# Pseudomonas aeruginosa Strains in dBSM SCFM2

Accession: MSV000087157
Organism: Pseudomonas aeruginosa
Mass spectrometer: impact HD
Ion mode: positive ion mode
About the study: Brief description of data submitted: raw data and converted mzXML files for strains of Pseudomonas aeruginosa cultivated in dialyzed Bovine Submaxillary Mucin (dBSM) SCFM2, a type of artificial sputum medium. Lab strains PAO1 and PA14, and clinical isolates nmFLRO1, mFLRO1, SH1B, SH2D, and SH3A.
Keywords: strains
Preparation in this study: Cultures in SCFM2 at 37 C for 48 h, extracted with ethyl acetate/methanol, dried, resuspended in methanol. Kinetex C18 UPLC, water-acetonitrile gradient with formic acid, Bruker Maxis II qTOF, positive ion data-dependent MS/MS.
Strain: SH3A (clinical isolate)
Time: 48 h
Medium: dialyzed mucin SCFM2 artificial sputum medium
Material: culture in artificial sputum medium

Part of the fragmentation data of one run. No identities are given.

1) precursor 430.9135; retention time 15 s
90.9776 (32), 146.0231 (5), 158.9660 (11), 164.9334 (5), 226.9555 (7), 232.0645 (32), 240.9886 (4), 254.0464 (100), 255.0493 (11), 262.9680 (5), 270.0218 (8), 286.0941 (5), 370.0745 (5), 429.1521 (4)

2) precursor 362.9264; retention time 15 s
110.0714 (2), 122.0323 (2), 124.9382 (7), 144.9934 (3), 150.1187 (2), 156.0444 (5), 210.0817 (100), 222.9774 (5), 232.0638 (46), 240.9892 (4), 248.0381 (32), 250.0367 (3), 254.0453 (10), 270.0200 (9)

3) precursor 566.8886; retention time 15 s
112.8974 (3), 210.0815 (14), 229.1576 (3), 232.0638 (100), 248.0384 (48), 254.0467 (46), 270.0209 (35), 272.0197 (3), 336.0699 (7), 354.0804 (6), 355.0860 (4), 359.0486 (5), 485.1022 (17), 501.0767 (10)

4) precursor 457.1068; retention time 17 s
96.9236 (2), 112.8975 (2), 135.0029 (2), 150.9786 (3), 164.9264 (2), 191.0768 (2), 232.0636 (30), 244.0807 (2), 248.0372 (100), 250.0338 (10), 254.0460 (41), 256.0437 (2), 270.0206 (19), 305.9895 (2)

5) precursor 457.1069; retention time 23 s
86.0968 (1), 136.0613 (3), 140.0980 (1), 160.9691 (2), 210.0795 (5), 232.0617 (11), 248.0346 (100), 250.0333 (13), 270.0170 (3), 359.8234 (1)

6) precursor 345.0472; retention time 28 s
81.0335 (12), 98.9833 (4), 127.0892 (5), 136.0604 (25), 143.0805 (3), 152.0571 (100), 210.0781 (18), 232.0605 (20), 248.0320 (6)

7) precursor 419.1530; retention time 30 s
114.8899 (5), 135.0046 (5), 144.9908 (7), 175.1106 (3), 210.0797 (100), 212.0773 (6), 232.0620 (47), 254.0426 (12), 287.1104 (4), 417.2420 (7)

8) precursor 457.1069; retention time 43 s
70.0636 (3), 127.0865 (4), 164.0943 (5), 184.1063 (4), 210.0826 (4), 232.0628 (18), 248.0362 (100), 250.0355 (14)

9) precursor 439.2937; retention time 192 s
87.1005 (8), 101.0585 (5), 126.0555 (16), 183.1499 (100), 211.1445 (78), 229.1565 (17), 261.1231 (5), 290.8999 (6), 324.2306 (13), 326.2056 (7), 439.2969 (12)

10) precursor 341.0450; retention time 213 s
93.0691 (4), 105.0689 (2), 119.0491 (2), 121.0643 (4), 133.0661 (5), 143.0486 (2), 149.0244 (3), 161.0595 (6), 177.0521 (5), 189.0548 (100), 190.0595 (11), 206.0814 (45), 324.0243 (1), 326.0154 (2)

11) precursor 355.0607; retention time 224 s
117.0696 (11), 135.0775 (14), 149.0246 (45), 154.0443 (11), 161.0787 (5), 174.0562 (7), 177.0538 (13), 191.0679 (7), 203.0702 (100), 220.0972 (68), 221.0948 (4), 266.0812 (9), 286.0436 (4)

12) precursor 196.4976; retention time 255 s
91.0223 (10), 114.9487 (8), 119.9981 (11), 129.0771 (10), 152.0453 (12), 153.0556 (10), 169.0759 (100)

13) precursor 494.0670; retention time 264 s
135.0059 (4), 149.0231 (11), 211.0865 (86), 223.0868 (100), 269.0285 (6), 289.9529 (3), 314.1081 (3), 341.0976 (5), 359.1033 (44), 410.9689 (4), 494.0674 (12)

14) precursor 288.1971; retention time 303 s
132.0815 (7), 159.0673 (28), 198.0888 (5), 224.9674 (5), 270.1864 (100), 288.1960 (16)

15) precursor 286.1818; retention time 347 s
132.0442 (13), 144.0434 (16), 146.0604 (6), 159.0676 (20), 174.0544 (7), 184.0760 (19), 186.0559 (8), 198.0919 (35), 212.1060 (11), 254.1532 (5), 286.1800 (100)

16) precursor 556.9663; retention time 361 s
137.0225 (13), 149.0227 (100), 150.0268 (10), 167.0339 (2), 271.9853 (11), 273.9827 (5), 283.9878 (7), 285.0396 (5), 287.9832 (1)

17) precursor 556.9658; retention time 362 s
121.0285 (2), 137.0222 (12), 149.0226 (100), 150.0267 (9), 271.9861 (11), 273.9841 (7), 275.9792 (1), 283.9850 (7), 285.0383 (4)

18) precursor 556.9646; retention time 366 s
123.0511 (2), 137.0239 (11), 149.0235 (100), 163.9475 (2), 197.0202 (1), 271.9882 (15), 273.9878 (9), 283.9905 (9), 285.9863 (9), 288.1981 (5), 317.0325 (1), 361.3161 (1), 422.0047 (2)

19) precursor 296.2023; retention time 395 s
90.9766 (11), 159.0683 (85), 172.0749 (31), 183.0672 (20), 186.0784 (5), 196.0730 (15), 198.0921 (22), 210.0936 (28), 225.1168 (8), 296.2012 (100)

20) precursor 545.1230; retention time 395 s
118.0606 (3), 135.0016 (11), 162.0540 (5), 175.0616 (9), 191.0581 (26), 198.0948 (3), 216.1344 (3), 216.9219 (3), 242.1532 (24), 260.1647 (100), 271.9926 (6), 274.1447 (5), 384.1805 (3), 410.1594 (89)

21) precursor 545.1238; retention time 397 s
125.0941 (5), 135.0037 (7), 137.0223 (16), 175.0640 (9), 183.0546 (7), 191.0590 (18), 212.1077 (5), 242.1529 (21), 260.1659 (100), 270.9728 (5), 274.1457 (8), 280.0556 (5), 410.1605 (58), 545.1233 (7)

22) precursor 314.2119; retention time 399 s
87.0431 (4), 135.0019 (6), 142.9371 (5), 145.0491 (7), 159.0670 (32), 162.0673 (7), 172.0748 (25), 175.0646 (18), 188.0732 (12), 198.0893 (20), 212.1088 (12), 240.1414 (5), 254.1516 (7), 314.2131 (100)

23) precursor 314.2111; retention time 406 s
130.0617 (3), 144.0477 (5), 146.0587 (7), 159.0661 (11), 162.0554 (6), 172.0764 (6), 174.0568 (4), 175.0617 (5), 184.0745 (20), 186.0541 (4), 198.0913 (25), 212.1132 (5), 240.1428 (4), 314.2110 (100)

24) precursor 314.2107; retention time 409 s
103.0416 (2), 106.0628 (4), 134.0618 (2), 146.0625 (13), 158.0611 (12), 159.0686 (3), 172.0792 (8), 175.0629 (23), 184.0759 (8), 186.0540 (7), 188.0713 (8), 198.0919 (12), 202.0901 (4), 314.2109 (100)

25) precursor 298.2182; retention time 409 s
89.0613 (4), 131.0477 (3), 159.0668 (77), 184.0767 (11), 296.1991 (5), 298.2179 (100)

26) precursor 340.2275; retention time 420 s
135.0042 (15), 159.0659 (20), 172.0748 (16), 184.0758 (20), 186.0591 (5), 198.0926 (29), 214.0873 (12), 238.1244 (7), 256.1350 (7), 340.2278 (100)

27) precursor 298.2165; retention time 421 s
83.0865 (1), 98.1031 (1), 123.0870 (1), 130.0668 (1), 158.0572 (2), 159.0674 (29), 172.0748 (9), 184.0755 (20), 185.0821 (29), 187.0942 (2), 200.1049 (1), 214.9225 (1), 298.2155 (100)

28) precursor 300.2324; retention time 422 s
69.0719 (1), 159.0669 (11), 184.0757 (6), 186.0918 (4), 198.0903 (1), 242.1562 (1), 300.2315 (100)

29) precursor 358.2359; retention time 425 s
146.9568 (6), 184.2077 (9), 265.1040 (6), 324.3687 (6), 358.2346 (100)

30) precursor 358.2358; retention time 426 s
84.0828 (8), 99.1146 (7), 132.9741 (6), 254.2268 (6), 317.1766 (5), 358.2365 (100)

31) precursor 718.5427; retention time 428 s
71.0871 (7), 83.0876 (8), 95.0855 (19), 109.1025 (11), 135.0062 (10), 136.1197 (9), 200.9527 (9), 226.9566 (8), 244.9787 (11), 282.2768 (9), 289.1647 (8), 378.9185 (7), 575.5035 (13), 577.5164 (100)

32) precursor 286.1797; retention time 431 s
75.0280 (5), 109.0635 (4), 129.0690 (4), 136.0067 (4), 146.0592 (15), 175.0626 (59), 186.0548 (58), 188.0667 (9), 284.3306 (34), 286.1817 (100)

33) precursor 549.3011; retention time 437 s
104.9926 (6), 149.0190 (3), 215.1036 (4), 233.1126 (11), 275.1234 (1), 379.1689 (100), 380.1718 (17), 549.2986 (9)

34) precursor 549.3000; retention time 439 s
62.9854 (1), 104.9925 (4), 135.0025 (1), 149.0218 (3), 215.1039 (3), 233.1120 (13), 287.1440 (2), 351.1361 (2), 379.1693 (100), 549.3019 (13)

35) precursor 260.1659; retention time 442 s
100.0746 (5), 146.0600 (12), 175.0620 (46), 260.1644 (100)

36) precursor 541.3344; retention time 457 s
80.9470 (3), 135.0031 (7), 187.0571 (7), 200.9533 (29), 211.1317 (16), 357.1856 (17), 395.2794 (29), 541.3359 (100)

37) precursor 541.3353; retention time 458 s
135.0029 (24), 187.0601 (8), 200.9509 (35), 212.1376 (4), 225.1477 (13), 296.2564 (5), 336.9214 (5), 357.1890 (20), 371.2027 (8), 395.2755 (29), 413.2571 (4), 453.2767 (5), 541.3333 (100)

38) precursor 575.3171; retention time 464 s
104.9896 (6), 135.0020 (4), 149.0171 (5), 193.0878 (3), 233.1119 (13), 311.2098 (2), 331.6877 (2), 371.1684 (3), 379.1688 (100), 417.2495 (2), 575.3181 (12)

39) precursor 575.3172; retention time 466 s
104.9919 (4), 135.0017 (5), 174.9557 (3), 181.1040 (3), 216.0993 (4), 233.1131 (10), 303.9578 (4), 379.1704 (100), 405.1834 (9), 411.2494 (3), 443.0815 (4), 575.3160 (20)

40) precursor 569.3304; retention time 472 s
73.0278 (3), 135.0023 (6), 153.0344 (4), 171.0652 (12), 211.0590 (23), 229.0705 (14), 336.9315 (4), 381.2631 (12), 399.2032 (27), 415.2577 (4), 515.3843 (3), 569.3328 (100)

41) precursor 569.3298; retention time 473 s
111.0410 (6), 162.0501 (5), 211.1296 (31), 229.0696 (19), 320.9269 (5), 352.9136 (7), 381.2647 (21), 399.2007 (65), 474.5510 (9), 569.3336 (100)

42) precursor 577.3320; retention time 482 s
64.9777 (2), 104.9938 (5), 135.0010 (2), 149.0190 (8), 233.1108 (5), 261.1445 (6), 309.0845 (1), 379.1703 (100), 407.2022 (40), 575.4069 (3), 577.3317 (20)

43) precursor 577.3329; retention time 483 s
104.9920 (8), 149.0191 (3), 205.0798 (1), 233.1122 (12), 261.1449 (2), 304.9045 (1), 379.1702 (100), 407.2021 (35), 408.2045 (7), 409.2106 (2), 575.4146 (4), 577.3313 (20)

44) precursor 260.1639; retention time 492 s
70.0663 (4), 147.0605 (7), 175.0631 (28), 188.0724 (8), 260.1658 (100)

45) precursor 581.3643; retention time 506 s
108.0552 (4), 169.0476 (7), 200.9546 (9), 239.1612 (17), 244.9853 (6), 304.2610 (4), 385.2206 (27), 435.3087 (22), 581.3694 (100)

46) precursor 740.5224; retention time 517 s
120.9664 (49), 135.0005 (6), 164.0082 (100), 200.9520 (17), 265.2479 (6), 353.1730 (8), 434.2556 (5), 442.2513 (4), 577.5188 (44), 599.5060 (34), 603.5376 (10), 697.4766 (31), 738.4722 (14), 740.5238 (53)

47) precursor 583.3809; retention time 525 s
152.0733 (4), 174.9543 (5), 187.0532 (3), 239.1623 (31), 244.9791 (8), 267.1974 (3), 310.9284 (3), 315.0022 (2), 352.9166 (2), 385.2185 (19), 437.3235 (29), 438.3250 (10), 581.3269 (3), 583.3806 (100)

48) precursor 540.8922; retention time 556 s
64.9748 (5), 135.0020 (9), 182.8977 (6), 189.0159 (6), 200.9510 (100), 238.1055 (5), 251.1148 (5), 307.6807 (6), 336.9237 (9), 498.2756 (9), 539.3489 (15)

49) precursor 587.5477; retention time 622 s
64.9764 (1), 123.0414 (1), 149.0197 (1), 151.0774 (2), 158.9623 (1), 173.0191 (1), 200.9513 (1), 256.9856 (1), 314.1294 (1), 336.3198 (1), 519.2676 (2), 585.4254 (3), 585.7173 (1), 587.5482 (100)

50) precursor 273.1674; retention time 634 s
100.0749 (9), 108.0658 (6), 130.0755 (6), 173.0780 (5), 190.0976 (4), 227.9885 (5), 230.1391 (11), 256.2611 (7), 273.1666 (100)

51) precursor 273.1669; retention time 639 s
100.0757 (6), 135.0014 (5), 150.0555 (5), 256.2603 (15), 273.1654 (100)

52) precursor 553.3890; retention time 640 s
263.1946 (7), 298.3422 (1), 313.1753 (100), 314.1785 (19), 550.6208 (6), 551.6216 (67)

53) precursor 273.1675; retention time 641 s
102.0893 (55), 115.0592 (49), 150.0682 (100), 189.0486 (59), 231.0601 (65)

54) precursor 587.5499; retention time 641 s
127.1096 (7), 135.0016 (9), 176.9957 (5), 200.9463 (5), 236.1321 (4), 247.0241 (5), 327.2502 (18), 339.2144 (4), 355.2794 (9), 377.2588 (9), 521.3730 (100), 554.8610 (6), 569.4855 (5), 585.4799 (10)

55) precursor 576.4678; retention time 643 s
105.0001 (100), 111.1141 (7), 124.0430 (8), 176.0647 (7), 227.2020 (7), 234.9289 (9), 240.9730 (7), 273.1942 (10), 291.1949 (7), 307.1562 (7), 345.2108 (18), 385.1779 (8), 531.4054 (34), 574.4077 (7)

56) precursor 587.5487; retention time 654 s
123.0388 (10), 135.0003 (14), 195.0977 (7), 200.9525 (9), 230.0759 (10), 235.0537 (8), 246.9841 (7), 267.1151 (6), 327.2445 (11), 369.1661 (6), 445.3325 (10), 521.3721 (13), 549.8164 (6), 585.5127 (100)

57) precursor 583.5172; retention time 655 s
90.9793 (1), 135.0035 (1), 158.9651 (1), 176.0661 (1), 200.9485 (1), 226.9530 (1), 282.2779 (3), 299.3081 (2), 537.5363 (1), 581.3625 (1), 581.4999 (4), 583.5153 (100)

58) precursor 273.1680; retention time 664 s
88.0758 (10), 106.0865 (9), 159.0670 (7), 175.0633 (6), 230.1412 (5), 257.2701 (7), 273.1680 (100)

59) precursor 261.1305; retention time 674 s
92.0464 (10), 147.0661 (29), 175.0620 (100), 231.0365 (11)

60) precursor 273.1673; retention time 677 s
102.0900 (8), 149.0726 (6), 173.0827 (4), 273.1667 (100)
